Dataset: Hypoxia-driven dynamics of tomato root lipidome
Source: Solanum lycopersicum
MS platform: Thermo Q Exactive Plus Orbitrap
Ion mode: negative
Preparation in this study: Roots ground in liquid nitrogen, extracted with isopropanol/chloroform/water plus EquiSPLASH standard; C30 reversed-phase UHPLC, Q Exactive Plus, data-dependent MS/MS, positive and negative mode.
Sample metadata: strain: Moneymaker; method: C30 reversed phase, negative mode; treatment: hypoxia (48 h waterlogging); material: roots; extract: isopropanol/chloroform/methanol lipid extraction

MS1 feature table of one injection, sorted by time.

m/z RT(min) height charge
100.932 4.01 2.3e6 -
116.920 4.12 1.2e6 -
100.932 4.19 2.4e6 -
100.932 4.31 2.3e6 -
116.927 4.37 6.7e6 1
100.932 4.37 2.5e6 -
116.920 4.37 1.5e6 -
100.932 4.46 2.2e6 -
100.932 4.52 2.4e6 -
100.932 4.55 2.5e6 -
100.932 4.70 2.6e6 -
116.919 4.72 1.5e6 -
100.932 4.86 2.6e6 -
116.920 4.87 1.3e6 -
112.984 4.93 1.8e7 -
158.974 4.93 1.0e7 1
159.974 4.93 1.2e6 1
424.156 4.94 1.5e6 1
100.932 5.09 2.7e6 -
118.923 5.09 8.0e5 1
100.932 5.14 2.8e6 -
116.919 5.34 1.5e6 -
100.932 5.36 2.5e6 -
303.898 5.40 7.5e5 1
116.919 5.57 1.5e6 -
100.932 5.65 2.6e6 -
116.927 5.69 7.1e6 -
100.932 5.69 2.5e6 -
100.932 5.78 2.7e6 -
116.927 5.79 6.3e6 -
116.920 5.97 1.4e6 -
100.932 5.99 2.6e6 -
112.984 6.10 2.1e7 -
100.932 6.14 2.4e6 -
400.156 6.15 2.1e6 1
355.158 6.15 1.1e6 1
116.919 6.23 1.5e6 1
100.932 6.36 2.6e6 -
426.171 6.42 1.2e6 1
100.932 6.45 2.5e6 -
116.927 6.66 6.9e6 -
100.932 6.66 2.9e6 -
116.919 6.66 1.6e6 -
117.935 6.69 7.3e5 -
100.932 6.70 2.7e6 -
100.932 6.91 2.7e6 -
100.932 6.99 2.7e6 -
100.932 7.12 2.3e6 -
116.920 7.21 1.4e6 -
100.932 7.25 2.7e6 -
100.932 7.34 2.8e6 -
116.919 7.39 1.5e6 -
100.932 7.44 2.9e6 -
116.919 7.53 1.6e6 -
116.927 7.55 7.0e6 -
117.935 7.55 8.4e5 -
100.932 7.60 2.8e6 -
100.932 7.78 3.0e6 -
100.932 7.88 2.8e6 -
100.932 7.95 2.6e6 -
100.932 8.03 2.5e6 -
116.919 8.03 1.5e6 -
100.932 8.15 2.9e6 -
116.919 8.17 1.5e6 -
116.919 8.27 1.4e6 -
112.984 8.29 2.1e7 1
158.974 8.29 1.4e7 1
116.927 8.29 6.5e6 -
100.932 8.29 2.8e6 -
159.974 8.29 1.6e6 1
156.980 8.29 7.5e5 -
117.935 8.30 7.7e5 -
100.932 8.38 2.7e6 -
116.919 8.43 1.5e6 -
116.927 8.55 5.9e6 -
100.932 8.55 2.7e6 -
116.919 8.55 1.3e6 -
794.498 8.68 1.2e6 1
536.372 8.71 3.1e6 1
736.492 8.72 9.1e5 1
409.311 8.77 2.6e6 1
303.898 8.85 7.3e5 -
115.919 8.87 1.7e7 -
116.927 8.87 8.5e6 -
132.922 8.87 6.0e6 -
100.932 8.87 3.5e6 -
258.901 8.87 2.3e6 -
116.919 8.87 1.9e6 -
212.910 8.87 1.6e6 -
142.928 8.87 8.5e5 -
113.925 8.90 8.6e5 -
117.935 8.92 1.1e6 -
133.922 8.92 7.3e5 -
100.932 8.93 3.6e6 -
200.858 8.93 9.2e5 -
706.445 8.98 8.0e5 1
100.932 9.06 2.7e6 -
100.932 9.13 2.8e6 -
117.935 9.24 8.2e5 -
822.529 9.49 4.6e6 1
981.579 9.57 6.1e6 1
116.919 9.57 2.9e6 -
855.502 9.60 2.3e7 1
100.932 9.60 6.3e6 -
142.928 9.60 1.0e6 -
608.393 9.62 2.2e6 1
156.980 9.62 2.0e6 -
117.927 9.62 1.6e6 -
159.978 9.62 1.2e6 -
738.508 9.65 4.9e7 1
550.388 9.65 2.1e7 1
159.974 9.65 4.5e6 1
193.926 9.65 4.2e6 -
342.855 9.65 1.3e6 -
829.487 9.68 1.7e6 1
341.857 9.68 1.3e6 -
149.936 9.68 1.0e6 -
691.434 9.68 8.6e5 1
258.901 9.70 2.8e6 -
621.437 9.73 2.8e7 1
132.922 9.73 1.1e7 1
355.322 9.73 5.3e6 1
192.928 9.73 2.7e6 -
133.922 9.73 1.3e6 1
261.914 9.73 1.3e6 1
194.923 9.73 9.6e5 -
158.974 9.76 3.8e7 -
734.477 9.76 1.7e7 1
116.927 9.76 1.4e7 -
817.487 9.76 5.5e6 1
806.497 9.76 2.0e6 1
728.532 9.76 1.3e6 1
160.973 9.76 1.1e6 1
729.471 9.76 9.7e5 1
101.932 9.76 8.5e5 -
114.933 9.76 7.5e5 -
115.919 9.78 2.4e7 1
144.922 9.78 2.0e7 1
767.487 9.78 4.7e6 1
116.919 9.78 2.9e6 -
145.922 9.78 2.4e6 1
764.487 9.78 2.0e6 1
117.935 9.78 1.9e6 -
618.477 9.78 1.4e6 1
113.925 9.78 1.2e6 -
134.893 9.78 1.2e6 -
200.858 9.78 1.0e6 -
212.910 9.81 1.7e6 -
116.920 9.90 1.1e6 -
100.932 10.01 2.4e6 -
116.919 10.06 1.4e6 -
100.932 10.09 2.6e6 -
117.935 10.21 8.0e5 -
112.984 10.22 2.1e7 1
100.932 10.39 8.9e5 -
824.545 10.54 1.3e7 1
819.528 10.59 2.3e6 1
857.519 10.60 8.1e5 1
831.503 10.62 4.6e6 1
132.922 10.69 2.5e6 -
693.450 10.69 1.0e6 1
100.932 10.71 1.6e6 -
116.920 10.71 8.2e5 -
564.403 10.72 1.3e6 1
132.922 10.80 2.2e6 -
132.922 10.87 2.5e6 -
100.932 10.87 1.5e6 -
736.492 10.97 1.2e7 1
116.919 10.99 8.8e5 -
116.920 11.02 8.8e5 -
132.922 11.03 3.0e6 -
100.932 11.03 1.9e6 -
132.922 11.08 3.6e6 -
743.487 11.08 1.9e6 1
116.920 11.11 8.8e5 -
117.935 11.15 7.6e5 -
158.974 11.18 1.9e7 1
115.919 11.18 1.3e7 -
132.922 11.18 4.5e6 -
100.932 11.18 2.9e6 -
159.975 11.18 2.2e6 -
116.920 11.18 1.5e6 -
156.980 11.18 9.6e5 -
117.927 11.18 7.5e5 1
758.542 11.22 1.3e7 1
872.520 11.22 2.9e6 1
826.530 11.22 9.6e5 1
845.519 11.24 1.4e6 1
116.927 11.29 6.3e6 -
117.935 11.29 8.1e5 -
116.920 11.30 1.4e6 1
144.922 11.31 1.0e7 -
145.922 11.31 1.2e6 -
189.920 11.33 9.1e5 -
100.932 11.37 2.3e6 -
258.901 11.37 9.3e5 -
212.910 11.39 1.2e6 -
116.920 11.39 1.1e6 -
116.919 11.44 8.9e5 -
132.922 11.57 1.2e6 -
